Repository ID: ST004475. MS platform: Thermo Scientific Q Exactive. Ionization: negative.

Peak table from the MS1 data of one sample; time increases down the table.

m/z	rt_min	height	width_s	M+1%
269.249	4.89	1.9e4	40	-
244.906	4.89	1.7e4	41	-
127.051	4.89	1.6e4	22	-
298.156	4.89	1.5e4	12	-
220.991	4.89	1.5e4	17	-
183.037	4.90	2.2e4	19	-
183.984	4.90	2.0e4	29	-
289.087	4.90	1.9e4	12	-
196.025	4.90	1.9e4	23	-
182.893	4.90	1.7e4	12	-
238.011	4.90	1.5e4	5	-
245.895	4.90	1.5e4	7	-
301.129	4.90	1.4e4	7	-
355.920	4.91	1.5e4	16	-
289.948	4.92	3.1e4	74	-
195.077	4.92	2.6e4	21	-
163.046	4.92	2.0e4	24	-
200.023	4.92	1.9e4	18	-
123.989	4.93	1.1e5	71	-
217.108	4.93	5.3e4	22	-
391.197	4.93	1.8e4	7	-
419.229	4.93	1.6e4	8	-
154.943	4.93	1.5e4	16	-
280.957	4.93	1.4e4	11	-
105.955	4.94	5.0e4	21	-
85.974	4.94	3.7e4	26	-
217.072	4.94	1.8e4	14	-
480.985	4.94	1.4e4	5	-
154.087	4.95	1.5e4	13	-
273.917	4.96	1.9e4	32	-
112.004	4.96	1.8e4	22	-
241.145	4.96	1.6e4	11	-
127.051	4.96	1.5e4	3	-
125.024	4.96	1.5e4	4	-
102.020	4.97	1.4e4	14	-
216.096	4.98	1.6e4	16	-
387.203	4.98	1.4e4	7	-
310.878	5.00	1.5e4	23	-
148.906	5.01	7.6e4	22	-
86.025	5.01	3.8e4	4	-
178.880	5.01	1.7e4	18	-
200.174	5.02	1.7e4	36	-
519.348	5.02	1.7e4	13	-
329.161	5.02	1.7e4	4	-
158.090	5.02	1.4e4	4	-
236.105	5.03	1.5e4	5	-
158.956	5.04	1.6e4	10	-
139.023	5.04	1.5e4	2	-
129.031	5.04	1.5e4	10	-
313.165	5.04	1.4e4	5	-
96.977	5.05	1.5e4	5	-
236.096	5.06	1.9e4	16	-
252.930	5.06	1.6e4	8	-
113.036	5.06	1.5e4	12	-
221.155	5.07	1.9e4	16	-
160.954	5.07	1.5e4	4	-
352.213	5.07	1.4e4	5	-
269.139	5.08	2.0e4	27	-
131.014	5.08	1.8e4	7	-
148.906	5.09	9.4e4	9	-
105.955	5.09	5.4e4	9	-
255.197	5.09	2.6e4	16	-
294.179	5.09	2.4e4	23	-
225.113	5.09	1.5e4	7	-
213.015	5.10	6.1e4	98	-
123.036	5.10	2.6e4	10	-
133.992	5.10	1.9e4	8	-
242.213	5.10	1.8e4	4	-
241.145	5.11	2.3e4	6	-
253.145	5.11	2.0e4	19	-
243.160	5.11	1.9e4	8	-
76.970	5.11	1.8e4	32	-
89.051	5.11	1.5e4	23	-
285.134	5.11	1.4e4	13	-
315.145	5.12	3.1e4	29	-
206.950	5.12	2.0e4	23	-
273.098	5.12	1.8e4	5	-
180.034	5.13	2.5e4	15	-
375.202	5.13	2.2e4	33	-
239.129	5.13	1.8e4	18	-
245.984	5.13	1.6e4	17	-
180.067	5.13	1.6e4	7	-
373.187	5.13	1.5e4	4	-
203.930	5.14	4.5e4	37	-
229.144	5.14	2.7e4	16	-
186.085	5.14	2.1e4	16	-
194.989	5.14	2.0e4	187	-
211.098	5.14	1.8e4	9	-
283.155	5.14	1.7e4	5	-
227.165	5.14	1.7e4	13	-
112.947	5.14	1.6e4	34	-
245.103	5.15	7.5e4	51	-
83.001	5.15	6.0e4	26	-
120.987	5.15	3.7e4	32	-
121.039	5.15	3.6e4	35	-
205.928	5.15	2.1e4	26	-
155.035	5.15	2.0e4	35	-
105.955	5.16	7.8e4	4	-
273.134	5.16	6.7e4	41	-
164.035	5.16	4.8e4	66	-
